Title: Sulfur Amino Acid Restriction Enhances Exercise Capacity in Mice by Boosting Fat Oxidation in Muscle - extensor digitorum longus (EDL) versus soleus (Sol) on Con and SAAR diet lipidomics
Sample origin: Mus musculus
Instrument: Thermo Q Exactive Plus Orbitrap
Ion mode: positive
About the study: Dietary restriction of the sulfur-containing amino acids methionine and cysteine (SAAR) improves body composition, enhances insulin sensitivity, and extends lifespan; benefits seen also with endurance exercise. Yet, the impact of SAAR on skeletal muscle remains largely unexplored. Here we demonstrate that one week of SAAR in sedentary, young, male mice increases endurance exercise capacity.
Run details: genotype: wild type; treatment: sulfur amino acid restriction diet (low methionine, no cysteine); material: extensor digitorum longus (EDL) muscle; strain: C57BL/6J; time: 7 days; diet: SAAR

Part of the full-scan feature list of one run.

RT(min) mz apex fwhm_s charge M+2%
13.11 695.349 8.4e4 7 - -
13.11 852.812 6.9e4 6 - -
13.11 792.736 6.7e4 54 - -
13.11 751.739 6.6e4 6 - -
13.11 796.564 6.1e4 11 - -
13.11 727.711 5.0e4 20 - -
13.11 739.376 4.9e4 7 - -
13.11 770.733 4.8e4 11 - -
13.14 798.765 2.4e5 10 1 -
13.14 812.542 7.6e4 8 - -
13.14 758.473 5.9e4 7 - -
13.16 736.491 3.2e5 8 1 -
13.16 802.534 3.1e5 22 1 -
13.16 695.443 1.9e5 10 1 -
13.16 810.506 8.5e4 8 - -
13.16 906.605 7.0e4 10 - -
13.16 506.332 4.2e4 13 - -
13.18 911.512 1.1e5 13 - -
13.18 822.707 8.1e4 7 - -
13.18 574.316 6.4e4 188 - -
13.21 858.764 3.4e5 15 1 -
13.21 385.329 2.2e5 11 - -
13.21 685.053 2.1e5 11 1 -
13.21 872.781 1.6e5 21 1 -
13.21 814.776 1.4e5 15 1 -
13.21 681.579 1.0e5 11 - -
13.21 808.487 1.0e5 11 - -
13.21 914.864 9.0e4 11 - -
13.21 783.562 7.0e4 11 - -
13.21 942.895 6.2e4 10 - -
13.23 812.723 1.5e5 13 1 -
13.25 627.476 2.9e5 13 1 -
13.25 686.192 1.9e5 7 1 -
13.25 613.460 1.7e5 14 1 -
13.25 620.492 1.7e5 13 1 -
13.25 569.363 1.6e5 10 - -
13.28 746.702 2.3e5 21 - -
13.28 589.460 1.4e5 11 - -
13.28 590.481 1.3e5 10 - -
13.28 442.228 9.9e4 218 - -
